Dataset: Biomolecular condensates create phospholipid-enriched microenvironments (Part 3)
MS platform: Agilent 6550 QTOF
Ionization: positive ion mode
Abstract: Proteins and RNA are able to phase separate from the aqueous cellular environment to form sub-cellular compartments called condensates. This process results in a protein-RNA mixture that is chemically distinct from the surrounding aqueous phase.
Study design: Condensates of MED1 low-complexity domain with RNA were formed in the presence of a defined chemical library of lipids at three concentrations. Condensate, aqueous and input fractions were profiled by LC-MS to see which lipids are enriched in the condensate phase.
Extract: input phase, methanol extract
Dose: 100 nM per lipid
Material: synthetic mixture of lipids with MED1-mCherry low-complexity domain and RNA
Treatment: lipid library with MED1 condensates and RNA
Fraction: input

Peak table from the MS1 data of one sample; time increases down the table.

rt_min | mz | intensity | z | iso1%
26.01 | 261.222 | 1.5e4 | - | -
26.01 | 97.065 | 8.6e3 | - | -
26.01 | 317.057 | 8.4e3 | - | -
26.03 | 138.092 | 2.8e4 | - | -
26.03 | 250.226 | 8.3e3 | - | -
26.06 | 149.061 | 4.8e4 | - | -
26.06 | 163.040 | 3.5e4 | - | -
26.06 | 213.149 | 2.6e4 | - | -
26.06 | 255.159 | 2.4e4 | - | -
26.06 | 358.224 | 1.6e4 | - | -
26.06 | 291.230 | 1.5e4 | - | -
26.06 | 292.200 | 1.4e4 | - | -
26.06 | 177.128 | 1.3e4 | - | -
26.06 | 264.244 | 1.1e4 | - | -
26.06 | 122.097 | 1.0e4 | - | -
26.06 | 217.159 | 9.7e3 | - | -
26.09 | 261.242 | 1.9e4 | - | -
26.09 | 281.211 | 1.1e4 | - | -
26.09 | 231.174 | 9.6e3 | - | -
26.13 | 323.186 | 2.7e4 | - | -
26.13 | 220.143 | 2.7e4 | - | -
26.13 | 266.184 | 1.3e4 | - | -
26.13 | 343.226 | 1.2e4 | - | -
26.13 | 133.051 | 1.0e4 | - | -
26.13 | 255.194 | 9.7e3 | - | -
26.13 | 207.139 | 9.1e3 | - | -
26.14 | 259.199 | 1.9e4 | - | -
26.14 | 123.045 | 1.9e4 | - | -
26.14 | 261.186 | 1.1e4 | - | -
26.14 | 170.090 | 9.7e3 | - | -
26.16 | 344.116 | 2.5e4 | - | -
26.16 | 275.237 | 1.3e4 | - | -
26.16 | 137.097 | 1.1e4 | - | -
26.16 | 247.169 | 1.1e4 | - | -
26.16 | 167.072 | 9.9e3 | - | -
26.16 | 105.034 | 9.0e3 | - | -
26.18 | 213.186 | 2.3e4 | - | -
26.18 | 265.215 | 1.4e4 | - | -
26.18 | 251.129 | 1.3e4 | - | -
26.18 | 270.144 | 1.1e4 | - | -
26.18 | 215.164 | 1.0e4 | - | -
26.19 | 227.161 | 2.9e4 | - | -
26.21 | 111.081 | 1.3e4 | - | -
26.23 | 316.084 | 3.4e4 | - | -
26.23 | 227.129 | 1.4e4 | - | -
26.23 | 99.045 | 1.2e4 | - | -
26.24 | 249.186 | 4.1e4 | - | -
26.24 | 195.103 | 3.4e4 | - | -
26.24 | 224.130 | 3.3e4 | - | -
26.24 | 341.198 | 2.4e4 | 1 | 38
26.24 | 195.139 | 2.1e4 | - | -
26.24 | 344.210 | 1.0e4 | - | -
26.24 | 268.163 | 9.9e3 | - | -
26.24 | 121.052 | 9.7e3 | - | -
26.24 | 241.180 | 8.6e3 | - | -
26.26 | 267.125 | 4.3e4 | - | -
26.26 | 328.213 | 3.2e4 | - | -
26.26 | 205.087 | 2.3e4 | - | -
26.26 | 420.333 | 2.2e4 | - | -
26.26 | 179.072 | 1.9e4 | - | -
26.26 | 287.237 | 1.7e4 | - | -
26.26 | 239.199 | 1.5e4 | - | -
26.26 | 245.190 | 1.4e4 | - | -
26.26 | 181.160 | 1.2e4 | - | -
26.27 | 141.092 | 4.0e4 | - | -
26.27 | 265.254 | 3.6e4 | - | -
26.27 | 291.267 | 2.6e4 | - | -
26.27 | 219.104 | 1.9e4 | - | -
26.27 | 253.178 | 1.5e4 | - | -
26.27 | 195.175 | 1.3e4 | - | -
26.27 | 281.249 | 1.2e4 | - | -
26.27 | 449.289 | 1.1e4 | - | -
26.27 | 190.108 | 1.0e4 | - | -
26.27 | 199.097 | 1.0e4 | - | -
26.27 | 143.081 | 9.2e3 | - | -
26.29 | 239.128 | 2.5e4 | - | -
26.29 | 273.221 | 1.6e4 | - | -
26.29 | 279.230 | 1.2e4 | - | -
26.29 | 109.066 | 1.2e4 | - | -
26.29 | 183.139 | 9.2e3 | - | -
26.29 | 233.116 | 8.8e3 | - | -
26.31 | 333.168 | 2.7e4 | - | -
26.31 | 342.228 | 2.7e4 | - | -
26.31 | 105.034 | 9.2e3 | - | -
26.36 | 102.092 | 1.2e4 | - | -
26.36 | 223.098 | 1.0e4 | - | -
26.37 | 242.177 | 1.4e4 | - | -
26.37 | 179.107 | 1.3e4 | - | -
26.37 | 297.222 | 8.3e3 | - | -
26.39 | 249.222 | 3.9e4 | - | -
26.39 | 219.174 | 3.4e4 | - | -
26.39 | 282.280 | 2.5e4 | - | -
26.39 | 197.082 | 2.2e4 | - | -
26.39 | 95.086 | 2.1e4 | - | -
26.39 | 153.092 | 2.0e4 | - | -
26.39 | 232.156 | 1.3e4 | - | -
26.39 | 215.164 | 1.1e4 | - | -
26.39 | 303.269 | 1.0e4 | - | -
26.39 | 167.072 | 1.0e4 | - | -
26.41 | 271.199 | 9.5e3 | - | -
26.42 | 279.193 | 4.7e4 | - | -
26.42 | 227.202 | 2.7e4 | - | -
26.42 | 205.160 | 2.6e4 | - | -
26.42 | 187.097 | 2.4e4 | - | -
26.42 | 175.112 | 1.8e4 | - | -
26.42 | 181.123 | 1.6e4 | - | -
26.42 | 229.180 | 1.2e4 | - | -
26.42 | 177.057 | 1.1e4 | - | -
26.42 | 327.079 | 9.6e3 | - | -
26.42 | 239.233 | 9.0e3 | - | -
26.44 | 269.175 | 4.1e4 | - | -
26.44 | 261.110 | 3.1e4 | - | -
26.44 | 163.076 | 2.6e4 | - | -
26.44 | 211.099 | 1.9e4 | - | -
26.44 | 253.216 | 1.5e4 | - | -
26.49 | 217.122 | 1.3e4 | - | -
26.49 | 313.147 | 1.1e4 | - | -
26.52 | 171.139 | 2.0e4 | - | -
26.52 | 201.113 | 1.5e4 | - | -
26.52 | 275.166 | 1.4e4 | - | -
26.52 | 201.089 | 1.3e4 | - | -
26.52 | 163.112 | 1.2e4 | - | -
26.52 | 241.146 | 1.0e4 | - | -
26.52 | 159.103 | 9.4e3 | - | -
26.52 | 207.140 | 8.9e3 | - | -
26.54 | 155.071 | 3.5e4 | - | -
26.54 | 241.217 | 2.5e4 | - | -
26.54 | 269.248 | 2.2e4 | - | -
26.54 | 155.107 | 1.8e4 | - | -
26.54 | 193.123 | 1.7e4 | - | -
26.54 | 280.164 | 1.6e4 | - | -
26.54 | 223.123 | 1.5e4 | - | -
26.54 | 281.176 | 1.4e4 | - | -
26.54 | 173.088 | 1.2e4 | - | -
26.54 | 284.207 | 1.1e4 | - | -
26.54 | 181.087 | 9.2e3 | - | -
26.54 | 170.090 | 9.1e3 | - | -
26.54 | 274.204 | 8.6e3 | - | -
26.56 | 340.215 | 1.4e4 | - | -
26.57 | 267.160 | 4.5e4 | - | -
26.57 | 285.171 | 3.1e4 | - | -
26.57 | 181.051 | 2.5e4 | - | -
26.57 | 267.232 | 1.1e4 | - | -
26.57 | 197.119 | 1.1e4 | - | -
26.57 | 269.209 | 1.1e4 | - | -
26.57 | 638.100 | 9.7e3 | - | -
26.59 | 261.186 | 1.1e4 | - | -
26.59 | 191.144 | 9.8e3 | - | -
26.62 | 171.103 | 1.8e4 | - | -
26.62 | 247.227 | 1.6e4 | - | -
26.62 | 199.097 | 1.1e4 | - | -
26.64 | 239.128 | 2.5e4 | - | -
26.64 | 282.245 | 1.6e4 | - | -
26.64 | 254.148 | 1.4e4 | - | -
26.64 | 253.246 | 9.9e3 | - | -
26.67 | 137.061 | 2.9e4 | - | -
26.67 | 247.095 | 1.3e4 | - | -
26.67 | 143.081 | 9.6e3 | - | -
26.69 | 227.130 | 1.4e4 | - | -
26.69 | 143.107 | 1.0e4 | - | -
26.69 | 121.051 | 9.8e3 | - | -
26.69 | 205.122 | 9.7e3 | - | -
26.69 | 270.144 | 9.5e3 | - | -
26.70 | 97.065 | 9.8e3 | - | -
26.70 | 344.210 | 9.5e3 | - | -
26.74 | 291.230 | 1.5e4 | - | -
26.74 | 249.148 | 1.2e4 | - | -
26.74 | 122.097 | 9.4e3 | - | -
26.75 | 207.175 | 1.9e4 | - | -
26.75 | 210.122 | 1.9e4 | - | -
26.75 | 233.191 | 1.5e4 | - | -
26.75 | 223.097 | 1.0e4 | - | -
26.80 | 211.133 | 1.3e4 | - | -
26.82 | 170.090 | 9.3e3 | - | -
26.87 | 183.102 | 2.2e4 | - | -
26.90 | 310.126 | 1.9e4 | - | -
26.92 | 133.051 | 1.1e4 | - | -
26.92 | 253.247 | 9.8e3 | - | -
26.95 | 261.222 | 1.4e4 | - | -
26.95 | 283.267 | 1.3e4 | - | -
26.95 | 247.169 | 1.0e4 | - | -
26.97 | 291.230 | 1.5e4 | - | -
26.97 | 99.045 | 1.4e4 | - | -
26.97 | 268.229 | 1.3e4 | - | -
26.99 | 199.170 | 2.2e4 | - | -
26.99 | 227.130 | 1.3e4 | - | -
26.99 | 197.119 | 1.0e4 | - | -
26.99 | 233.116 | 9.8e3 | - | -
27.00 | 306.131 | 2.4e4 | - | -
27.00 | 256.192 | 1.4e4 | - | -
27.00 | 386.255 | 1.1e4 | - | -
27.02 | 313.194 | 2.9e4 | - | -
27.02 | 261.243 | 1.7e4 | - | -
27.02 | 240.168 | 1.4e4 | - | -
27.02 | 228.233 | 1.2e4 | - | -
27.02 | 303.270 | 1.0e4 | - | -
27.04 | 258.177 | 1.6e4 | - | -
27.04 | 185.155 | 1.5e4 | - | -
27.04 | 233.155 | 1.1e4 | - | -
27.04 | 190.108 | 1.1e4 | - | -
27.09 | 223.125 | 1.6e4 | - | -
27.12 | 267.195 | 2.2e4 | - | -
27.12 | 247.206 | 1.5e4 | - | -
27.12 | 179.144 | 1.3e4 | - | -
27.14 | 160.061 | 4.4e4 | - | -
27.14 | 189.089 | 2.3e4 | - | -
27.14 | 167.107 | 1.3e4 | - | -
27.14 | 232.156 | 1.1e4 | - | -
27.15 | 236.098 | 1.5e4 | - | -
27.15 | 270.176 | 1.2e4 | - | -
27.15 | 247.170 | 9.9e3 | - | -
27.18 | 323.136 | 3.5e4 | - | -
27.18 | 239.128 | 2.5e4 | - | -
27.23 | 215.129 | 4.1e4 | - | -
27.23 | 177.089 | 3.4e4 | - | -
27.23 | 143.107 | 1.1e4 | - | -
27.23 | 269.209 | 1.1e4 | - | -
27.23 | 229.180 | 9.9e3 | - | -
27.25 | 109.065 | 1.1e4 | - | -
27.30 | 191.107 | 2.2e4 | - | -
27.30 | 213.114 | 1.8e4 | - | -
27.30 | 123.081 | 1.4e4 | - | -
27.30 | 122.097 | 9.5e3 | - | -
27.32 | 174.077 | 4.1e4 | - | -
27.32 | 127.076 | 1.9e4 | - | -
27.32 | 187.073 | 1.7e4 | - | -
27.32 | 143.081 | 1.1e4 | - | -
27.32 | 386.255 | 1.0e4 | - | -
27.32 | 177.057 | 1.0e4 | - | -
27.33 | 121.064 | 1.0e4 | - | -
27.33 | 191.144 | 9.7e3 | - | -
27.35 | 270.144 | 9.4e3 | - | -
27.40 | 267.153 | 4.1e4 | - | -
27.40 | 107.044 | 3.2e4 | - | -
27.40 | 328.206 | 2.9e4 | - | -
27.40 | 137.054 | 2.6e4 | - | -
27.40 | 338.228 | 2.6e4 | - | -
27.40 | 227.195 | 2.4e4 | - | -
27.40 | 331.095 | 2.3e4 | - | -
27.40 | 205.080 | 2.2e4 | - | -
27.40 | 241.211 | 2.2e4 | - | -
27.40 | 95.080 | 1.9e4 | - | -
27.40 | 210.115 | 1.8e4 | - | -
27.40 | 331.049 | 1.5e4 | - | -
27.40 | 181.117 | 1.3e4 | - | -
27.40 | 185.148 | 1.3e4 | - | -
27.40 | 249.140 | 1.1e4 | - | -
27.40 | 190.101 | 1.0e4 | - | -
27.42 | 165.049 | 4.6e4 | - | -
27.42 | 351.222 | 4.4e4 | - | -
27.42 | 383.249 | 4.0e4 | 1 | 24
27.42 | 215.122 | 3.7e4 | - | -
27.42 | 195.096 | 3.2e4 | - | -
27.42 | 370.252 | 3.1e4 | - | -
27.42 | 138.086 | 2.7e4 | - | -
27.42 | 220.136 | 2.3e4 | - | -
27.42 | 306.124 | 2.3e4 | - | -
27.42 | 132.060 | 1.9e4 | - | -
27.42 | 345.064 | 1.7e4 | - | -
27.42 | 123.039 | 1.5e4 | - | -
27.42 | 233.185 | 1.4e4 | - | -
27.42 | 239.192 | 1.4e4 | - | -
27.42 | 292.193 | 1.3e4 | - | -
27.42 | 123.075 | 1.3e4 | - | -
27.42 | 247.088 | 1.3e4 | - | -
27.42 | 358.218 | 1.3e4 | - | -
27.42 | 314.091 | 1.3e4 | - | -
27.42 | 273.214 | 1.2e4 | - | -
27.42 | 254.141 | 1.2e4 | - | -
27.42 | 179.100 | 1.2e4 | - | -
27.42 | 217.115 | 1.1e4 | - | -
27.42 | 163.105 | 1.0e4 | - | -
27.43 | 115.033 | 4.7e4 | - | -
27.43 | 141.085 | 3.7e4 | - | -
27.43 | 265.247 | 3.1e4 | - | -
27.43 | 335.227 | 2.7e4 | - | -
27.43 | 322.232 | 2.4e4 | - | -
27.43 | 323.179 | 2.3e4 | - | -
27.43 | 255.226 | 2.2e4 | - | -
27.43 | 187.090 | 2.1e4 | - | -
27.43 | 183.096 | 2.1e4 | - | -
27.43 | 420.327 | 1.9e4 | - | -
27.43 | 193.116 | 1.6e4 | - | -
27.43 | 242.169 | 1.4e4 | - | -
27.43 | 211.163 | 1.1e4 | - | -
27.43 | 99.039 | 9.5e3 | - | -
27.45 | 283.263 | 1.3e4 | - | -
27.48 | 205.088 | 2.2e4 | - | -
27.48 | 210.194 | 2.1e4 | - | -
27.48 | 213.186 | 2.0e4 | - | -
27.48 | 155.107 | 1.6e4 | - | -
27.48 | 181.123 | 1.4e4 | - | -
27.48 | 247.206 | 1.3e4 | - | -
27.48 | 217.122 | 1.2e4 | - | -
27.48 | 143.107 | 1.1e4 | - | -
27.50 | 351.229 | 4.2e4 | - | -
27.50 | 383.255 | 3.7e4 | - | -
27.50 | 163.040 | 3.3e4 | - | -
27.50 | 204.115 | 3.3e4 | - | -
27.50 | 107.050 | 3.2e4 | - | -
27.50 | 261.109 | 2.9e4 | - | -
27.50 | 283.203 | 2.8e4 | - | -
27.50 | 137.061 | 2.7e4 | - | -
27.50 | 338.234 | 2.6e4 | - | -
27.50 | 335.234 | 2.6e4 | - | -
27.50 | 323.186 | 2.5e4 | - | -
27.50 | 227.202 | 2.4e4 | - | -
27.50 | 299.163 | 2.2e4 | - | -
27.50 | 171.140 | 1.9e4 | - | -
27.50 | 280.164 | 1.5e4 | - | -
27.50 | 282.245 | 1.4e4 | - | -
27.50 | 179.107 | 1.3e4 | - | -
27.50 | 258.178 | 1.3e4 | - | -
27.50 | 253.216 | 1.3e4 | - | -
27.50 | 99.045 | 1.2e4 | - | -
27.53 | 279.193 | 4.1e4 | - | -
27.53 | 203.141 | 2.6e4 | - | -
27.53 | 189.089 | 2.4e4 | - | -
27.53 | 239.127 | 2.3e4 | - | -
27.53 | 255.233 | 2.1e4 | - | -
27.53 | 95.086 | 2.0e4 | - | -
27.53 | 344.116 | 1.8e4 | - | -
27.53 | 127.076 | 1.8e4 | - | -
27.53 | 207.175 | 1.7e4 | - | -
27.53 | 223.124 | 1.5e4 | - | -
27.53 | 331.056 | 1.4e4 | - | -
27.53 | 273.222 | 1.4e4 | - | -
27.53 | 167.107 | 1.3e4 | - | -
27.53 | 123.081 | 1.3e4 | - | -
27.53 | 201.114 | 1.3e4 | - | -
27.53 | 291.230 | 1.3e4 | - | -
27.53 | 292.200 | 1.2e4 | - | -
27.53 | 201.089 | 1.2e4 | - | -
27.53 | 133.051 | 1.1e4 | - | -
27.53 | 163.112 | 1.0e4 | - | -
27.53 | 275.257 | 1.0e4 | - | -
27.53 | 137.097 | 8.9e3 | - | -
27.57 | 149.061 | 4.1e4 | - | -
27.57 | 220.143 | 2.4e4 | - | -
27.57 | 213.149 | 2.1e4 | - | -
27.57 | 347.184 | 2.1e4 | - | -
27.57 | 255.159 | 2.1e4 | - | -
27.57 | 345.071 | 1.8e4 | - | -
27.57 | 171.103 | 1.6e4 | - | -
27.57 | 179.072 | 1.6e4 | - | -
27.57 | 193.123 | 1.5e4 | - | -
27.57 | 211.170 | 1.2e4 | - | -
27.57 | 173.089 | 1.1e4 | - | -
27.57 | 229.180 | 1.1e4 | - | -
27.58 | 346.011 | 4.6e4 | - | -
27.58 | 267.160 | 4.2e4 | - | -
27.58 | 141.092 | 3.8e4 | - | -
27.58 | 215.129 | 3.6e4 | - | -
27.58 | 155.071 | 3.3e4 | - | -
27.58 | 328.213 | 2.9e4 | - | -
27.58 | 313.194 | 2.6e4 | - | -
27.58 | 342.228 | 2.4e4 | - | -
27.58 | 322.239 | 2.3e4 | - | -
27.58 | 163.076 | 2.2e4 | - | -
27.58 | 46.065 | 2.0e4 | - | -
27.58 | 310.126 | 1.8e4 | - | -
27.58 | 214.091 | 1.8e4 | - | -
27.58 | 210.122 | 1.6e4 | - | -
27.58 | 279.270 | 1.5e4 | - | -
27.58 | 242.176 | 1.4e4 | - | -
27.58 | 287.237 | 1.4e4 | - | -
27.58 | 236.098 | 1.4e4 | - | -
27.58 | 261.222 | 1.3e4 | - | -
27.58 | 229.089 | 1.1e4 | - | -
27.58 | 233.116 | 1.1e4 | - | -
27.58 | 249.147 | 1.1e4 | - | -
27.58 | 190.108 | 1.1e4 | - | -
27.58 | 232.156 | 1.0e4 | - | -
27.60 | 267.125 | 3.9e4 | - | -
27.60 | 269.175 | 3.8e4 | - | -
27.60 | 249.222 | 3.7e4 | - | -
27.60 | 249.186 | 3.6e4 | - | -
27.60 | 285.171 | 2.8e4 | - | -
27.60 | 241.217 | 2.3e4 | - | -
27.60 | 181.051 | 2.3e4 | - | -
27.60 | 356.244 | 2.1e4 | - | -
27.60 | 333.169 | 2.1e4 | - | -
27.60 | 199.170 | 2.0e4 | - | -
27.60 | 187.073 | 1.9e4 | - | -
27.60 | 153.092 | 1.7e4 | - | -
27.60 | 213.114 | 1.7e4 | - | -
27.60 | 270.207 | 1.6e4 | - | -
27.60 | 261.243 | 1.5e4 | - | -
27.60 | 185.154 | 1.3e4 | - | -
27.60 | 239.199 | 1.3e4 | - | -
27.60 | 253.178 | 1.3e4 | - | -
27.60 | 265.215 | 1.3e4 | - | -
27.60 | 281.176 | 1.3e4 | - | -
27.60 | 283.267 | 1.2e4 | - | -
27.60 | 143.082 | 1.1e4 | - | -
27.60 | 121.064 | 9.4e3 | - | -
27.65 | 351.223 | 4.2e4 | - | -
27.65 | 267.118 | 3.9e4 | - | -
27.65 | 227.154 | 2.9e4 | - | -
27.65 | 335.228 | 2.5e4 | - | -
